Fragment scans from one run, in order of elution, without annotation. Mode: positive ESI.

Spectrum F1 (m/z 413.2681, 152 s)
133.0677/42, 301.1389/126, 336.1931/166, 336.2151/33, 413.2701/999

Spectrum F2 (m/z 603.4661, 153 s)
321.2111/947, 323.2773/119, 339.2172/287, 525.3714/38, 603.4683/999

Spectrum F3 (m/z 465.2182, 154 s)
119.0869/67, 197.0694/46, 207.1132/77, 220.1248/397, 223.1506/216,
225.0633/84, 235.1485/999, 237.1618/286, 251.1399/43, 313.1321/99,
331.1455/621, 405.2099/77

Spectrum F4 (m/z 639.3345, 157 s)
337.0232/42, 338.0297/49, 394.0919/61, 395.0914/44, 526.1841/93,
527.1817/235, 581.2410/40, 582.2461/243, 583.2457/999, 622.3031/45

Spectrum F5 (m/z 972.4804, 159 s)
581.2429/165, 637.3052/999, 654.3317/272, 972.4833/167

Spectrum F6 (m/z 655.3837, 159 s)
525.1805/71, 526.1840/133, 581.2430/165, 582.2457/386, 637.3057/127,
638.3072/999

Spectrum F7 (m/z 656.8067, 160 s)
526.1837/55, 527.1875/104, 582.2471/123, 583.2493/427, 637.3081/46,
639.3119/999

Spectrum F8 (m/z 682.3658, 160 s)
337.0219/13, 525.1619/12, 525.1933/29, 581.2413/167, 581.2720/17,
637.3059/251, 682.3619/999

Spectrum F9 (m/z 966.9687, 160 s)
525.1635/83, 581.2392/112, 581.2607/42, 637.3032/999, 638.2936/61,
638.3384/61, 639.3165/61, 643.3149/270, 654.3314/226, 660.3253/109,
661.3214/62, 695.3603/42, 958.4712/75, 966.9645/571

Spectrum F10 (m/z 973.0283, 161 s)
581.2426/187, 582.2453/63, 637.3040/999, 638.3095/476, 654.3317/268,
655.3351/129

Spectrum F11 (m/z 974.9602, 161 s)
581.2418/204, 582.2430/107, 583.2477/66, 637.3045/999, 638.3078/517,
639.3094/334, 640.3136/173, 641.3141/71, 654.3321/153, 655.3314/87,
656.3420/96, 657.3371/44, 659.2880/460, 974.9530/455

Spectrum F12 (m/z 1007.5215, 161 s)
88.1128/42, 581.2410/166, 637.3055/999, 654.3303/229, 724.4089/584,
947.5192/64, 1007.5161/175

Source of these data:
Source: Homo sapiens
Clinical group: control
Material: plasma
Title: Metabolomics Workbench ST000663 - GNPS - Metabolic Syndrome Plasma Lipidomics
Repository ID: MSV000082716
